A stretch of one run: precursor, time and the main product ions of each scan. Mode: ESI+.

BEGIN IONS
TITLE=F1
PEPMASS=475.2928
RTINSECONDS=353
251.0317 100
307.0979 92
363.1641 72
364.1673 25
308.1003 18
252.0369 10
419.2242 7
325.1071 5
END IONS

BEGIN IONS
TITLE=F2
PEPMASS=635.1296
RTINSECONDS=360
635.1290 100
633.4623 5
353.2570 4
633.1628 3
467.4066 2
354.2566 1
360.0192 1
301.0471 1
356.0592 1
283.2502 1
END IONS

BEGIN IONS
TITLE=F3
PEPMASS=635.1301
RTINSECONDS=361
635.1287 100
633.4633 5
353.2556 4
633.1591 3
283.2467 2
304.2512 1
END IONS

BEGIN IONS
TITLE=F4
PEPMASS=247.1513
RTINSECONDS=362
124.0596 100
120.0532 26
148.0611 19
154.0504 12
107.0320 11
165.0892 9
98.0284 8
172.0900 6
153.0425 4
END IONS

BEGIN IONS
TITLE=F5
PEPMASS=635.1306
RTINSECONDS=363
635.1296 100
633.4549 6
633.1516 2
283.2509 2
617.1194 2
301.0493 2
END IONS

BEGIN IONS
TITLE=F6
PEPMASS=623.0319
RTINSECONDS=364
540.0041 100
623.0319 84
477.9863 38
558.0151 34
475.9901 27
393.9634 23
455.9827 18
413.9709 15
415.9662 14
331.9448 12
351.9499 10
289.9305 8
541.0052 8
457.9791 6
291.9279 5
290.9154 5
373.9559 5
333.9399 5
353.9469 5
269.9240 5
287.9333 5
478.9823 5
395.9590 4
329.9487 4
311.9347 4
END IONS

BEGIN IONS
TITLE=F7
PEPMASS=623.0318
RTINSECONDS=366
540.0038 100
623.0316 87
477.9866 44
558.0148 39
475.9898 26
393.9641 26
455.9819 21
413.9703 18
415.9664 14
331.9452 13
541.0060 9
289.9313 9
351.9520 9
457.9803 8
333.9394 6
353.9453 5
290.9147 5
287.9355 5
329.9484 5
269.9232 5
125.9648 5
352.9355 5
478.9865 4
395.9588 4
559.0192 4
291.9255 4
END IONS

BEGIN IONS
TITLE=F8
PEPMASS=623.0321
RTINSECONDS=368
540.0037 100
623.0327 84
477.9856 39
558.0141 33
393.9625 28
475.9902 23
455.9822 22
415.9660 16
413.9695 14
331.9437 12
541.0050 10
351.9508 10
289.9301 9
457.9795 7
291.9268 5
125.9637 5
373.9568 5
329.9479 5
287.9348 5
333.9396 4
395.9579 4
290.9155 4
353.9477 4
311.9354 4
309.9411 4
END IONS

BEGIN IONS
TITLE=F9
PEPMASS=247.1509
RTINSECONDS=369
124.0594 100
148.0630 24
154.0502 24
120.0528 22
98.0281 14
107.0291 13
165.0900 11
125.0614 6
172.0880 5
125.0433 5
END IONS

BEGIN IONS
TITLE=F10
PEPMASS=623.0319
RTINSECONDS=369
540.0038 100
623.0316 84
477.9854 41
558.0153 29
393.9633 23
475.9893 21
455.9827 20
413.9713 14
331.9435 13
415.9658 12
351.9511 9
541.0039 7
289.9303 6
457.9807 5
290.9158 5
287.9357 5
333.9402 4
125.9636 4
269.9237 4
349.9548 4
373.9565 4
END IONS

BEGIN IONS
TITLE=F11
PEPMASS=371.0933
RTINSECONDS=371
284.9963 100
299.0497 52
266.9859 44
268.9647 29
285.9976 23
73.0115 19
286.9936 15
300.0493 15
149.0204 14
281.0377 13
167.0325 11
303.0091 11
267.9865 11
283.0199 11
269.9653 10
355.0601 9
225.0266 9
150.9989 7
250.9546 7
91.0248 7
270.9613 5
301.0457 4
END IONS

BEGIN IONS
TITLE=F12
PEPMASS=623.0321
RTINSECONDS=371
540.0035 100
623.0319 96
477.9850 40
558.0153 35
393.9636 27
475.9895 22
455.9831 20
331.9439 16
413.9697 14
415.9662 13
351.9498 9
541.0076 9
289.9316 9
457.9775 7
395.9592 5
373.9568 5
329.9485 5
333.9384 4
309.9413 4
353.9477 4
478.9784 4
290.9146 4
125.9638 4
291.9249 4
287.9357 4
END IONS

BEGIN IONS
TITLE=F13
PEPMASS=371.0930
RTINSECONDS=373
284.9966 100
266.9844 46
299.0495 43
268.9646 39
73.0113 26
285.9966 21
286.9938 15
281.0378 13
283.0166 13
300.0490 12
167.0329 12
267.9865 11
149.0199 10
303.0082 10
269.9641 9
355.0590 7
91.0253 7
225.0255 6
169.0132 6
301.0485 5
270.9628 5
250.9538 5
284.0185 4
265.0052 4
END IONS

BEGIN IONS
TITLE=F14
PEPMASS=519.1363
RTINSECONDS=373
299.0494 100
281.0384 45
167.0329 35
344.9655 33
149.0206 31
300.0492 28
147.0407 18
301.0478 17
282.0387 12
239.0772 11
225.0259 11
359.0217 9
415.0298 8
326.9542 8
283.0241 7
284.0213 7
168.0294 6
345.9636 5
265.0066 5
221.0658 5
73.0114 5
END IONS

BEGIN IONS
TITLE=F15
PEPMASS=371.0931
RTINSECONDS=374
284.9967 100
266.9847 47
299.0495 41
268.9653 30
285.9967 25
73.0113 23
286.9945 16
281.0379 15
283.0194 11
167.0329 9
149.0203 9
267.9861 9
355.0580 8
300.0491 8
303.0099 7
269.9660 7
301.0472 7
91.0244 6
225.0273 5
250.9531 5
169.0123 5
284.0212 4
END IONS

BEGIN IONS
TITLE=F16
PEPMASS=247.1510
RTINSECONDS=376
124.0596 100
148.0630 32
120.0522 15
165.0907 13
154.0488 10
107.0311 7
98.0284 6
206.1203 4
END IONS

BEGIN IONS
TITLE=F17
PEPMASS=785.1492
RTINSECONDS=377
785.1490 100
523.4706 45
524.4748 16
184.0524 8
525.4767 3
123.0906 3
109.0726 2
137.1061 2
END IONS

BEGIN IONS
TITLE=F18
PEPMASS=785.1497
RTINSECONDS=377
785.1503 100
523.4696 65
524.4755 22
184.0529 11
95.0548 4
299.2497 4
137.1080 4
109.0714 3
525.4744 3
END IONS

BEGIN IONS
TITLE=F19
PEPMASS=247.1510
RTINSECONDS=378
124.0589 100
148.0638 15
120.0521 12
107.0325 9
165.0919 8
125.0637 6
154.0535 5
98.0272 4
END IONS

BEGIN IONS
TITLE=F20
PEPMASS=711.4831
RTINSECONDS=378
341.2585 100
709.1482 71
299.2453 25
342.2626 24
537.4857 22
198.9543 16
575.5053 13
194.9828 9
538.4897 8
216.9667 5
137.1060 5
109.0700 4
539.4984 4
END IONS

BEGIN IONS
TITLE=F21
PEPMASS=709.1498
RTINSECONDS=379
709.1515 100
341.2597 64
198.9562 17
537.4839 16
342.2625 12
299.2453 9
539.4654 6
538.4905 5
216.9638 4
225.2032 3
111.0873 3
109.0719 3
297.2306 3
343.2642 3
END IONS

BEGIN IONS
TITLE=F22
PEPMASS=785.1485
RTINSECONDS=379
523.4702 100
785.1493 70
524.4731 43
184.0538 11
525.4839 4
207.1898 4
109.0712 4
END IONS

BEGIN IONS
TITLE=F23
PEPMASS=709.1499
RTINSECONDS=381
709.1498 100
341.2581 40
198.9548 14
537.4869 12
342.2630 8
299.2472 7
538.4950 4
539.4657 4
707.1753 2
111.0876 2
357.0591 2
123.0877 2
707.3752 2
END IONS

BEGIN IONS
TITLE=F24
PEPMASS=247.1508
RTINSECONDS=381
124.0593 100
148.0623 25
120.0528 19
154.0507 14
107.0298 10
125.0626 10
165.0900 6
172.0877 5
98.0287 4
END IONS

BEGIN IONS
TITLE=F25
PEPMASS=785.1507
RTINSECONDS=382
523.4699 100
785.1494 88
524.4741 32
184.0517 8
525.4766 7
299.2467 6
END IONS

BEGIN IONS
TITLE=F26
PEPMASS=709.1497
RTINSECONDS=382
709.1494 100
341.2583 30
198.9542 8
537.4858 7
299.2445 5
342.2636 5
538.4899 4
539.4658 3
357.0585 3
707.1827 3
381.2911 2
216.9643 2
301.0468 1
95.0537 1
431.0804 1
END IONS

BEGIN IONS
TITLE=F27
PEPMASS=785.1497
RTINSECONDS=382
523.4688 100
785.1497 61
524.4738 38
184.0523 9
525.4717 5
109.0702 4
299.2411 4
END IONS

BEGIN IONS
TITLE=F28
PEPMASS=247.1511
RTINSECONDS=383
124.0595 100
148.0638 42
120.0530 17
165.0895 16
107.0313 13
154.0490 11
103.0243 6
125.0600 5
189.0912 4
70.0285 4
END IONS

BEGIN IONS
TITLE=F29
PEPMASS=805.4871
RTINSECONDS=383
283.0062 100
523.4705 21
805.4844 15
524.4730 9
284.0099 8
END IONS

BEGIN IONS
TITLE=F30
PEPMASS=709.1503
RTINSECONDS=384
709.1498 100
341.2581 39
198.9542 20
537.4869 10
299.2457 8
342.2605 7
538.4871 5
539.4633 3
137.1067 3
707.1689 3
356.0640 2
707.3684 2
111.0877 2
343.2614 2
299.0498 2
151.1247 2
357.0592 2
109.0695 2
355.0594 2
END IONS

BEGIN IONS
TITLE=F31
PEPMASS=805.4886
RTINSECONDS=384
283.0060 100
523.4688 23
805.4863 16
284.0081 11
524.4674 8
END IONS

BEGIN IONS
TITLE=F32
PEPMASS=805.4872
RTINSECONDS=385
283.0057 100
523.4692 18
805.4868 14
284.0079 7
524.4747 6
END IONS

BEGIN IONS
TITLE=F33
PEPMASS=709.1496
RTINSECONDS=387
341.2599 100
709.1536 59
198.9549 57
537.4831 37
299.2476 19
538.4879 18
342.2626 13
216.9653 12
539.4621 10
381.2866 8
707.1708 7
137.1075 7
469.1810 5
497.2289 5
475.2407 4
225.2032 4
447.2096 4
154.9897 4
END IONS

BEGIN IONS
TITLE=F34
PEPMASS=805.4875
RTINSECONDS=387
283.0057 100
523.4694 19
805.4881 14
284.0101 8
524.4734 7
END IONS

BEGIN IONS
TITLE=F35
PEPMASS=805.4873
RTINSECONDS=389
283.0059 100
523.4685 19
805.4835 16
524.4711 9
284.0079 9
END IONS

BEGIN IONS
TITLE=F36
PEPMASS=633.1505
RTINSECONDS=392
633.1500 100
357.0581 10
355.0611 5
356.0605 5
301.0484 4
299.0502 4
223.0465 4
300.0494 3
286.9954 3
284.9978 3
225.0377 3
285.9970 3
225.0305 2
358.0586 2
361.0180 2
224.0455 2
373.0906 2
281.0385 2
227.0246 2
360.0225 1
359.0200 1
226.0274 1
266.9873 1
268.9809 1
431.0804 1
283.0359 1
371.0928 1
167.0329 1
END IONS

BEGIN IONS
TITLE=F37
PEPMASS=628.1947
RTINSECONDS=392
355.0610 100
223.0462 50
299.0501 50
284.9965 46
356.0612 45
225.0257 32
359.0201 27
357.0591 23
371.0917 18
300.0500 16
266.9851 16
281.0381 13
285.9970 12
224.0469 12
360.0198 9
429.0830 8
301.0490 8
149.0206 8
286.9941 7
341.0075 7
167.0329 7
372.0934 7
73.0112 7
207.0137 6
361.0182 6
226.0276 6
373.0793 5
303.0081 5
END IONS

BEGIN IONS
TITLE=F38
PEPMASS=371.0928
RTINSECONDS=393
284.9973 100
266.9858 55
299.0508 45
268.9648 29
286.9939 20
285.9971 18
281.0393 16
167.0318 14
73.0118 14
303.0074 12
283.0160 10
269.9651 9
267.9851 8
282.0465 8
300.0495 8
355.0635 6
301.0475 6
149.0203 6
91.0253 6
368.4141 5
225.0223 5
271.9569 5
250.9521 4
END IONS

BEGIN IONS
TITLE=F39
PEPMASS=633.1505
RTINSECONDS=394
633.1502 100
357.0587 11
355.0606 6
223.0470 6
356.0617 6
301.0477 5
299.0502 5
284.9975 4
286.9943 4
225.0281 3
224.0477 3
361.0177 3
300.0502 3
358.0603 3
285.9966 2
373.0894 2
227.0231 2
226.0266 2
359.0207 2
283.0347 1
73.0116 1
149.0202 1
360.0205 1
431.0819 1
167.0327 1
359.0562 1
266.9866 1
268.9851 1
END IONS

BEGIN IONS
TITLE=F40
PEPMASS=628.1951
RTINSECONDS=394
355.0607 100
223.0461 52
299.0502 49
284.9968 44
356.0615 43
225.0261 28
359.0202 25
357.0591 22
371.0929 18
300.0506 15
281.0377 14
266.9851 14
224.0473 12
285.9973 12
360.0206 9
341.0084 9
73.0115 8
429.0819 8
167.0325 8
301.0475 8
372.0925 8
286.9945 7
149.0204 7
361.0165 6
297.0707 6
207.0134 6
226.0272 6
282.0385 5
END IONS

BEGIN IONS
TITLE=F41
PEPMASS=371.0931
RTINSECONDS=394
284.9967 100
266.9854 51
299.0507 41
268.9651 40
285.9978 25
286.9945 22
73.0117 21
281.0383 16
283.0188 16
300.0507 13
267.9846 12
167.0320 9
269.9663 8
225.0278 8
303.0088 8
149.0206 7
355.0616 7
301.0466 6
91.0247 5
265.0068 5
169.0137 5
250.9543 4
270.9626 4
END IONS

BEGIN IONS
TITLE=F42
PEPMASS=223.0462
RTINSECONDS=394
208.9931 100
207.0134 79
190.9809 74
209.9947 14
210.9906 10
191.9804 10
169.0123 9
73.0107 9
208.0142 9
196.9551 8
150.9995 7
192.9781 6
132.9865 4
214.9684 4
END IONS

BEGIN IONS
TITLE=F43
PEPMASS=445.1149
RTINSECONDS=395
359.0196 100
225.0252 62
149.0198 49
167.0316 46
341.0081 33
360.0192 29
147.0403 28
342.9898 23
73.0114 21
324.9770 16
361.0190 15
226.0271 14
343.9864 11
342.0069 11
207.0138 10
150.0187 9
284.9964 9
227.0231 8
299.0527 8
91.0248 8
168.0337 7
223.0453 7
151.0169 6
344.9851 5
300.0518 5
268.9643 4
281.0431 4
362.0158 4
END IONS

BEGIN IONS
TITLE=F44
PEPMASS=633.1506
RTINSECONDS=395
633.1498 100
357.0585 12
223.0463 6
355.0605 6
356.0606 5
299.0500 5
301.0482 5
284.9967 4
286.9951 4
225.0272 4
300.0507 3
358.0590 3
224.0468 3
361.0177 3
285.9971 2
227.0235 2
359.0201 2
373.0903 2
73.0117 2
226.0264 2
266.9843 1
360.0199 1
281.0388 1
268.9824 1
283.0341 1
431.0786 1
359.0564 1
343.0045 1
END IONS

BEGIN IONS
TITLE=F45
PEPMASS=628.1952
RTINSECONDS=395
355.0608 100
223.0461 52
299.0497 49
284.9971 44
356.0614 40
225.0263 30
359.0193 26
357.0594 21
371.0921 16
300.0508 16
266.9850 16
281.0380 15
224.0470 13
285.9971 12
360.0210 9
301.0477 9
73.0114 9
167.0332 8
429.0812 8
341.0087 8
286.9948 7
149.0204 7
207.0140 6
372.0945 6
297.0703 6
373.0773 5
282.0376 5
361.0172 5
END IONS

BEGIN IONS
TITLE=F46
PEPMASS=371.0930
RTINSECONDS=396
284.9968 100
266.9848 50
299.0502 40
268.9653 28
285.9981 21
73.0112 19
286.9923 16
303.0098 14
283.0187 14
149.0202 11
281.0375 11
267.9860 9
167.0331 9
269.9658 9
300.0519 8
91.0250 8
355.0597 6
151.0001 6
301.0472 6
169.0126 5
270.9635 5
250.9514 5
225.0250 4
282.0337 4
END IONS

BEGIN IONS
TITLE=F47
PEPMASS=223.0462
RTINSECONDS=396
208.9929 100
207.0133 64
190.9809 54
209.9938 11
169.0123 10
210.9904 9
191.9809 8
151.0004 7
73.0109 6
192.9788 6
196.9563 6
208.0157 5
214.9697 5
189.0015 4
END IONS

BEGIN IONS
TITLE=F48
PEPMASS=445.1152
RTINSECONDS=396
359.0204 100
225.0260 89
167.0334 68
149.0204 63
360.0170 43
341.0063 41
73.0110 38
342.9894 29
147.0409 26
324.9743 24
361.0153 23
207.0128 17
342.0062 16
343.9925 15
226.0272 15
91.0262 14
227.0222 11
299.0496 11
168.0338 10
169.0296 9
325.9757 9
208.0120 8
223.0419 7
150.0218 7
285.0009 7
326.9717 6
148.0434 6
151.0170 5
END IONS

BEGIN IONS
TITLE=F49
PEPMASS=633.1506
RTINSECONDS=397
633.1500 100
357.0594 13
355.0605 7
223.0457 7
356.0610 7
301.0485 6
299.0496 6
286.9948 5
284.9962 5
358.0591 4
300.0508 4
225.0377 4
361.0174 4
224.0464 3
285.9965 3
227.0222 2
360.0208 2
359.0189 2
281.0390 2
266.9847 2
283.0384 2
226.0265 2
268.9831 2
373.0882 2
73.0118 2
167.0322 1
431.0822 1
149.0200 1
END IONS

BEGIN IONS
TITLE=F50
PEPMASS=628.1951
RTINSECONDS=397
355.0609 100
299.0499 52
223.0462 52
284.9969 50
356.0610 38
225.0258 31
359.0198 26
357.0586 22
300.0505 17
371.0917 17
281.0374 14
266.9850 14
285.9982 13
224.0468 12
73.0114 11
341.0076 9
301.0486 9
286.9947 8
360.0197 8
167.0331 8
429.0823 8
149.0204 8
226.0262 7
361.0185 7
372.0938 7
207.0130 6
282.0382 5
373.0801 5
END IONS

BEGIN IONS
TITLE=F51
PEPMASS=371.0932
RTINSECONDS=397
284.9958 100
299.0487 40
268.9651 31
285.9971 30
266.9854 29
73.0112 23
283.0167 13
269.9648 11
265.0057 11
281.0389 11
267.9899 10
167.0317 10
286.9933 9
91.0240 9
303.0117 8
250.9494 6
149.0198 6
284.0203 6
368.4177 5
74.0112 5
287.9967 5
150.9986 4
301.0512 4
270.9554 4
355.0593 4
225.0225 4
END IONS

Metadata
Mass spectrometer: impact HD
Sample: run type: pooled QC
Dataset: Human Skin Microbiome Isolates
